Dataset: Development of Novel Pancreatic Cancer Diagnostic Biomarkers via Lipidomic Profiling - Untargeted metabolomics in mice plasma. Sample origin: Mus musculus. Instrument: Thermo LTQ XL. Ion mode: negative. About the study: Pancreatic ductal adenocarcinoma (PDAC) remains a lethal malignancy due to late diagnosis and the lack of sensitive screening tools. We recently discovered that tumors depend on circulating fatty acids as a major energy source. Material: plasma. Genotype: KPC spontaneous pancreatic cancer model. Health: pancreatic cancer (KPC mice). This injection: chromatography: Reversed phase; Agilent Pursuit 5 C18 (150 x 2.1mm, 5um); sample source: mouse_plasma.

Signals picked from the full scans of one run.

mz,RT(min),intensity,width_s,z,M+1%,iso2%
445.3,5.65,2.3e6,4,1,29,5
369.3,5.65,1.2e5,12,-,-,-
481.3,5.65,1.2e5,4,-,-,-
215.0,5.67,8.4e4,10,-,-,-
115.3,5.68,1.4e5,11,-,-,-
93.4,5.68,8.3e4,4,-,-,-
433.3,5.69,4.7e5,5,1,26,-
402.3,5.69,1.5e5,4,-,-,-
383.4,5.69,1.4e5,21,-,-,-
469.3,5.69,1.3e5,4,-,-,-
885.5,5.74,1.6e5,9,1,66,-
397.4,5.74,1.4e5,23,-,-,-
115.3,5.74,1.4e5,13,-,-,-
465.3,5.74,1.1e5,23,-,-,-
425.4,5.75,1.1e5,30,-,-,-
411.4,5.76,1.1e5,29,-,-,-
352.3,5.78,1.4e6,5,1,25,-
487.3,5.78,9.7e5,5,1,30,-
77.2,5.78,1.1e5,16,-,-,-
355.3,5.78,1.0e5,3,-,-,-
473.3,5.81,9.3e5,5,1,28,-
338.3,5.82,1.4e6,5,1,23,-
531.4,5.83,1.3e5,4,-,-,-
396.3,5.83,1.1e5,4,-,-,-
324.3,5.83,6.1e4,2,-,-,-
446.4,5.86,6.1e4,3,-,-,-
885.5,5.86,5.4e4,5,-,-,-
341.3,5.86,5.2e4,6,-,-,-
459.3,5.87,8.3e4,5,-,-,-
257.2,5.87,6.3e4,18,-,-,-
299.3,5.87,6.2e4,21,-,-,-
369.3,5.87,6.2e4,8,-,-,-
439.4,5.88,7.7e4,18,-,-,-
327.3,5.88,6.4e4,3,-,-,-
313.3,5.88,6.1e4,16,-,-,-
533.3,5.94,1.0e5,4,-,-,-
778.6,5.94,7.9e4,5,-,-,-
398.3,5.95,1.6e5,5,-,-,-
719.6,5.96,2.0e5,6,1,49,27
729.6,5.97,1.9e5,6,1,47,-
113.0,5.99,1.8e5,30,-,-,-
699.6,5.99,1.2e5,5,-,-,-
709.6,5.99,6.0e4,3,-,-,-
139.0,5.99,5.5e4,15,-,-,-
271.2,5.99,5.1e4,16,-,-,-
249.0,5.99,5.0e4,10,-,-,-
243.2,6.00,4.8e4,16,-,-,-
327.3,6.00,4.7e4,4,-,-,-
501.3,6.03,2.7e5,5,1,31,-
366.3,6.04,3.8e5,5,1,23,-
414.3,6.06,2.3e5,5,1,33,-
549.3,6.07,1.2e5,5,-,-,-
370.3,6.07,7.6e4,4,-,-,-
643.6,6.09,2.2e5,5,1,47,27
653.6,6.09,2.8e5,6,1,39,-
467.3,6.15,1.1e5,15,-,-,-
447.3,6.15,7.0e4,3,-,-,-
380.4,6.16,7.1e5,6,1,25,-
515.4,6.16,5.4e5,4,1,31,-
398.3,6.16,3.8e5,4,1,23,-
533.3,6.16,2.2e5,4,1,27,-
145.9,6.16,5.7e4,18,-,-,-
549.3,6.18,1.5e5,5,1,36,-
745.5,6.18,9.0e4,6,-,-,-
414.3,6.19,2.4e5,5,1,27,-
370.3,6.19,8.4e4,5,-,-,-
229.2,6.21,3.6e4,13,-,-,-
77.2,6.26,3.9e4,7,-,-,-
285.2,6.26,3.5e4,12,-,-,-
366.3,6.26,2.5e5,5,1,24,-
173.0,6.26,2.3e5,42,-,-,-
501.3,6.27,2.2e5,5,1,32,-
115.3,6.33,4.8e4,9,-,-,-
397.4,6.33,4.3e4,8,-,-,-
257.2,6.33,3.4e4,7,-,-,-
201.1,6.33,2.8e4,6,-,-,-
115.3,6.34,6.9e4,15,-,-,-
115.3,6.34,4.8e4,11,-,-,-
77.2,6.34,4.8e4,19,-,-,-
93.4,6.34,4.6e4,12,-,-,-
411.4,6.34,4.4e4,11,-,-,-
824.5,6.34,3.9e4,6,-,-,-
313.3,6.34,3.2e4,3,-,-,-
425.4,6.35,2.9e4,8,-,-,-
160.9,6.42,2.7e4,5,-,-,-
380.4,6.45,1.3e6,5,1,26,3
515.4,6.45,8.2e5,5,1,36,5
336.4,6.45,3.3e4,4,-,-,-
800.5,6.47,7.8e4,7,1,45,-
744.6,6.49,4.4e4,5,-,-,-
207.0,6.52,2.7e4,4,-,-,-
77.2,6.55,2.7e4,9,-,-,-
850.6,6.56,3.8e4,6,-,-,-
115.3,6.57,3.9e4,19,-,-,-
173.1,6.57,3.1e4,16,-,-,-
313.3,6.57,2.3e4,3,-,-,-
229.1,6.58,2.5e4,9,-,-,-
201.0,6.58,2.5e4,7,-,-,-
285.2,6.60,2.4e4,17,-,-,-
271.2,6.60,2.4e4,10,-,-,-
826.6,6.65,7.2e4,6,1,42,-
138.0,6.65,2.7e4,11,-,-,-
187.0,6.66,1.0e5,35,-,-,-
175.0,6.66,8.1e4,32,-,-,-
250.1,6.66,8.1e4,66,-,-,-
207.0,6.66,3.2e4,4,-,-,-
239.1,6.66,2.8e4,45,-,-,-
193.0,6.69,3.2e4,26,-,-,-
160.9,6.70,3.6e4,19,-,-,-
313.3,6.74,2.2e4,4,-,-,-
257.2,6.74,2.2e4,13,-,-,-
425.4,6.74,1.8e4,4,-,-,-
747.6,6.76,1.0e5,5,1,47,-
207.0,6.79,3.0e4,10,-,-,-
851.6,6.80,2.7e4,7,-,-,-
103.0,6.83,1.8e5,18,-,-,-
111.0,6.83,6.0e4,8,-,-,-
850.6,6.83,5.9e4,8,-,-,-
138.0,6.83,2.1e4,22,-,-,-
513.3,6.85,2.3e4,4,-,-,-
153.0,6.85,2.0e4,6,-,-,-
762.5,6.88,9.6e4,6,1,49,-
115.3,6.88,3.1e4,29,-,-,-
327.2,6.88,2.0e4,4,-,-,-
171.0,6.89,1.7e4,32,-,-,-
582.5,6.93,6.4e4,7,1,41,-
356.3,6.93,2.7e4,5,-,-,-
153.0,6.95,1.7e4,11,-,-,-
826.6,6.97,6.2e4,8,1,47,-
738.5,7.00,4.3e4,5,1,53,-
77.2,7.04,1.3e4,8,-,-,-
802.6,7.08,8.2e4,11,1,48,13
764.5,7.12,3.1e4,7,1,51,-
271.2,7.14,1.2e4,7,-,-,-
714.5,7.16,3.3e4,6,1,39,-
77.2,7.16,1.3e4,5,-,-,-
439.4,7.16,1.3e4,6,-,-,-
285.2,7.16,1.1e4,5,-,-,-
313.3,7.17,1.1e4,5,-,-,-
187.0,7.25,1.3e5,5,-,-,-
207.0,7.25,4.7e4,4,-,-,-
175.0,7.28,1.1e5,6,-,-,-
193.0,7.29,6.7e4,3,-,-,-
173.0,7.30,3.6e5,6,-,-,-
160.9,7.30,6.4e4,3,-,-,-
521.3,7.32,1.2e5,5,-,-,-
746.5,7.32,1.2e5,8,-,-,-
740.5,7.32,8.8e4,3,-,-,-
113.0,7.35,1.4e5,6,-,-,-
229.2,7.35,9.3e4,4,-,-,-
495.3,7.37,5.2e5,9,-,-,-
772.5,7.37,1.3e5,6,-,-,-
469.3,7.38,7.8e5,8,1,29,-
271.2,7.38,1.2e5,10,-,-,-
313.3,7.39,1.4e5,11,-,-,-
285.2,7.39,1.4e5,11,-,-,-
411.4,7.39,1.2e5,8,-,-,-
257.2,7.39,1.1e5,7,-,-,-
115.3,7.40,2.6e5,9,-,-,-
145.9,7.40,2.1e5,7,-,-,-
103.0,7.40,1.8e5,16,-,-,-
93.4,7.40,1.8e5,8,-,-,-
115.3,7.40,1.6e5,7,-,-,-
496.3,7.40,1.5e5,9,-,-,-
77.2,7.40,1.4e5,10,-,-,-
341.3,7.40,1.4e5,11,-,-,-
327.3,7.40,1.4e5,11,-,-,-
439.4,7.40,1.2e5,10,-,-,-
369.3,7.40,1.1e5,6,-,-,-
722.5,7.41,1.8e6,6,1,42,11
303.2,7.41,2.5e5,5,-,-,-
299.3,7.41,1.6e5,11,-,-,-
215.0,7.41,1.5e5,11,-,-,-
383.3,7.41,1.1e5,10,-,-,-
115.3,7.42,1.6e5,10,-,-,-
355.3,7.42,1.1e5,11,-,-,-
748.5,7.45,4.0e5,5,1,49,-
145.9,7.45,1.5e5,4,-,-,-
453.4,7.45,1.1e5,11,-,-,-
77.2,7.45,1.1e5,4,-,-,-
169.0,7.45,1.0e5,19,-,-,-
160.9,7.47,9.0e4,3,-,-,-
139.0,7.47,6.8e4,3,-,-,-
193.0,7.48,7.6e4,4,-,-,-
113.0,7.56,4.9e4,11,-,-,-
173.1,7.56,3.4e4,11,-,-,-
229.2,7.57,2.7e4,10,-,-,-
816.6,7.60,4.3e4,5,-,-,-
171.0,7.66,1.9e4,38,-,-,-
255.2,7.67,2.7e4,6,-,-,-
778.6,7.68,3.1e4,5,-,-,-
878.6,7.72,2.0e4,4,-,-,-
804.6,7.80,8.4e4,10,1,46,-
103.0,7.90,1.7e5,33,-,-,-
138.0,7.90,1.9e4,13,-,-,-
572.4,7.94,2.2e4,4,-,-,-
854.6,7.95,5.6e4,10,1,48,-
766.5,7.97,4.5e4,8,1,48,-
495.3,7.99,4.3e4,16,-,-,-
160.9,8.00,1.8e4,4,-,-,-
360.3,8.01,1.6e4,11,-,-,-
742.5,8.15,1.9e4,6,-,-,-
207.0,8.18,3.6e4,6,-,-,-
187.0,8.20,1.2e5,8,-,-,-
175.0,8.21,1.0e5,7,-,-,-
145.0,8.21,1.8e4,4,-,-,-
153.0,8.21,1.7e4,33,-,-,-
160.9,8.23,3.4e4,7,-,-,-
830.6,8.24,8.0e4,21,1,51,-
774.5,8.24,3.0e4,8,-,-,-
243.2,8.33,3.2e4,41,-,-,-
187.1,8.33,2.8e4,5,-,-,-
157.0,8.35,2.5e4,7,-,-,-
115.3,8.36,3.3e4,23,-,-,-
77.2,8.36,2.3e4,20,-,-,-
115.3,8.44,4.5e4,19,-,-,-
229.1,8.44,3.3e4,10,-,-,-
160.9,8.45,4.1e4,12,-,-,-
103.0,8.45,3.9e4,9,-,-,-
77.2,8.45,3.3e4,25,-,-,-
93.4,8.45,3.0e4,5,-,-,-
750.5,8.47,7.1e4,7,1,49,-
193.0,8.47,3.6e4,23,-,-,-
857.6,8.48,2.8e4,7,-,-,-
313.3,8.48,2.4e4,18,-,-,-
543.5,8.51,6.0e4,8,1,44,-
856.6,8.51,5.5e4,14,-,-,-
285.2,8.53,2.9e4,34,-,-,-
299.3,8.54,3.1e4,29,-,-,-
239.1,8.54,2.8e4,66,-,-,-
609.6,8.57,3.6e4,6,-,-,-
115.3,8.61,4.0e4,10,-,-,-
257.2,8.68,3.2e4,41,-,-,-
139.0,8.69,3.5e4,26,-,-,-
187.1,8.69,3.3e4,18,-,-,-
113.0,8.70,2.5e5,20,-,-,-
157.0,8.70,6.0e4,20,-,-,-
249.0,8.70,4.7e4,16,-,-,-
181.0,8.70,4.4e4,16,-,-,-
201.1,8.70,3.3e4,36,-,-,-
145.1,8.70,3.1e4,23,-,-,-
271.2,8.70,2.9e4,34,-,-,-
726.5,8.70,2.5e4,3,-,-,-
313.3,8.70,2.4e4,6,-,-,-
229.1,8.71,3.2e4,40,-,-,-
131.1,8.71,2.4e4,13,-,-,-
159.1,8.74,2.5e4,11,-,-,-
239.1,8.75,2.5e4,5,-,-,-
127.0,8.75,2.5e4,15,-,-,-
241.1,8.75,2.4e4,12,-,-,-
844.6,8.79,4.6e4,7,-,-,-
138.0,8.79,2.8e4,72,-,-,-
93.4,8.79,2.7e4,12,-,-,-
77.2,8.86,2.5e4,6,-,-,-
115.3,8.87,2.9e4,5,-,-,-
829.6,8.87,2.5e4,4,-,-,-
806.6,8.91,2.5e4,3,-,-,-
173.0,8.93,3.4e5,65,-,-,-
199.0,8.93,2.8e4,31,-,-,-
187.1,8.93,2.6e4,4,-,-,-
193.0,8.94,3.5e4,21,-,-,-
160.9,8.95,3.4e4,27,-,-,-
239.1,8.97,2.6e4,27,-,-,-
250.1,8.98,8.7e4,148,-,-,-
111.0,8.98,6.5e4,55,-,-,-
175.0,8.98,5.2e4,20,-,-,-
138.0,8.98,2.3e4,10,-,-,-
833.6,8.99,3.8e4,14,-,-,-
103.0,8.99,3.5e4,18,-,-,-
832.6,9.03,7.9e4,14,-,-,-
527.4,9.03,2.7e4,7,-,-,-
153.0,9.12,2.3e4,12,-,-,-
638.6,9.14,3.9e4,7,-,-,-
664.6,9.15,5.2e4,9,-,-,-
855.7,9.15,2.9e4,10,-,-,-
131.1,9.18,2.2e4,5,-,-,-
229.1,9.22,2.8e4,5,-,-,-
173.1,9.27,5.7e4,72,-,-,-
201.1,9.27,3.2e4,50,-,-,-
93.4,9.28,2.7e4,4,-,-,-
215.1,9.34,2.8e4,6,-,-,-
127.0,9.35,2.7e4,11,-,-,-
145.1,9.36,2.7e4,17,-,-,-
115.3,9.41,3.8e4,15,-,-,-
664.6,9.41,2.8e4,5,-,-,-
93.4,9.44,2.5e4,10,-,-,-
690.6,9.45,7.9e4,10,1,45,-
858.6,9.47,3.7e4,9,-,-,-
115.3,9.55,3.6e4,3,-,-,-
229.2,9.56,3.8e4,27,-,-,-
187.1,9.56,3.7e4,27,-,-,-
243.2,9.56,3.7e4,34,-,-,-
299.3,9.59,3.3e4,26,-,-,-
527.4,9.60,9.1e4,10,1,34,-
285.2,9.60,3.6e4,27,-,-,-
313.3,9.60,2.9e4,11,-,-,-
828.7,9.66,1.0e5,11,1,52,-
77.2,9.66,5.3e4,28,-,-,-
93.4,9.66,4.6e4,11,-,-,-
684.6,9.69,9.0e4,10,1,48,-
710.6,9.69,8.4e4,8,1,48,-
854.7,9.69,8.3e4,10,1,54,-
115.3,9.71,7.1e4,26,-,-,-
145.9,9.71,5.7e4,31,-,-,-
229.2,9.77,3.9e4,8,-,-,-
187.1,9.81,4.1e4,5,-,-,-
229.2,9.85,5.3e4,16,-,-,-
257.2,9.85,5.2e4,47,-,-,-
271.2,9.85,4.9e4,47,-,-,-
327.3,9.85,4.5e4,25,-,-,-
299.3,9.86,5.7e4,32,-,-,-
243.2,9.86,5.7e4,31,-,-,-
285.2,9.86,5.2e4,32,-,-,-
313.3,9.86,4.7e4,32,-,-,-
572.5,9.89,5.9e4,10,-,-,-
139.0,9.92,7.9e4,36,-,-,-
201.1,9.92,3.9e4,31,-,-,-
571.5,9.93,1.6e5,10,-,-,-
341.3,9.96,2.9e4,3,-,-,-
249.0,10.08,1.7e5,35,-,-,-
316.9,10.08,8.8e4,35,-,-,-
238.9,10.08,2.6e4,9,-,-,-
181.0,10.09,9.1e4,42,-,-,-
155.0,10.09,5.5e4,36,-,-,-
103.0,10.09,3.4e4,17,-,-,-
384.9,10.09,3.0e4,12,-,-,-
113.0,10.10,4.3e5,62,-,-,-
157.0,10.10,5.5e4,64,-,-,-
229.2,10.10,3.7e4,11,-,-,-
187.1,10.10,3.1e4,14,-,-,-
229.1,10.22,3.2e4,20,-,-,-
77.2,10.24,2.7e4,10,-,-,-
111.0,10.26,4.7e4,59,-,-,-
138.0,10.26,2.2e4,10,-,-,-
103.0,10.31,2.2e4,5,-,-,-
857.7,10.34,7.6e4,16,1,56,-
115.3,10.34,3.3e4,14,-,-,-
831.7,10.35,4.7e4,15,1,48,-
187.0,10.35,4.3e4,39,-,-,-
175.0,10.35,1.9e4,7,-,-,-
115.3,10.46,3.5e4,13,-,-,-
698.6,10.47,7.5e4,10,1,49,-
641.6,10.47,4.9e4,12,-,-,-
669.6,10.47,2.2e4,14,-,-,-
243.2,10.58,3.3e4,14,-,-,-
229.2,10.59,3.7e4,47,-,-,-
201.1,10.59,3.2e4,10,-,-,-
77.2,10.59,3.1e4,7,-,-,-
187.1,10.60,3.2e4,12,-,-,-
299.3,10.62,2.9e4,11,-,-,-
257.2,10.63,3.6e4,18,-,-,-
285.2,10.63,3.5e4,13,-,-,-
313.3,10.64,2.9e4,11,-,-,-
656.6,10.68,5.1e4,12,-,-,-
666.6,10.70,2.5e5,12,1,47,-
692.6,10.76,2.9e5,13,1,50,13
682.6,10.76,6.5e4,13,1,57,-
115.3,10.76,4.5e4,68,-,-,-
243.2,10.77,2.8e4,4,-,-,-
201.1,10.94,2.4e4,6,-,-,-
145.9,11.05,2.9e4,14,-,-,-
257.2,11.06,3.5e4,113,-,-,-
271.2,11.06,3.3e4,54,-,-,-
341.3,11.06,2.5e4,23,-,-,-
299.3,11.15,3.6e4,55,-,-,-
285.2,11.16,3.8e4,97,-,-,-
313.3,11.16,3.3e4,49,-,-,-
201.1,11.16,2.4e4,6,-,-,-
243.2,11.24,3.5e4,113,-,-,-
327.3,11.24,3.1e4,43,-,-,-
187.1,11.24,3.0e4,52,-,-,-
145.9,11.24,2.8e4,21,-,-,-
306.9,11.24,2.6e4,5,-,-,-
229.2,11.32,3.6e4,12,-,-,-
201.1,11.34,2.3e4,7,-,-,-
712.6,11.42,6.0e4,12,-,-,-
229.2,11.51,3.4e4,78,-,-,-
201.1,11.51,2.9e4,6,-,-,-
681.6,11.65,5.3e4,10,-,-,-
670.6,11.65,3.2e4,6,-,-,-
680.6,11.69,1.2e5,13,-,-,-
599.5,11.80,2.7e5,10,1,40,-
271.2,11.82,3.0e4,15,-,-,-
306.9,11.90,4.2e4,49,-,-,-
115.3,11.90,4.2e4,18,-,-,-
299.3,11.90,2.8e4,11,-,-,-
384.9,11.91,6.2e4,55,-,-,-
238.9,11.92,5.0e4,51,-,-,-
138.0,11.95,2.6e4,7,-,-,-
175.0,12.15,3.7e4,78,-,-,-
187.1,12.15,2.8e4,4,-,-,-
138.0,12.15,2.7e4,6,-,-,-
271.2,12.27,2.6e4,5,-,-,-
157.0,12.28,6.9e4,114,-,-,-
187.1,12.37,3.2e4,21,-,-,-
271.2,12.37,2.3e4,4,-,-,-
859.7,12.38,2.9e4,9,-,-,-
173.1,12.44,5.4e4,147,-,-,-
111.0,12.44,4.6e4,84,-,-,-
187.0,12.44,4.5e4,66,-,-,-
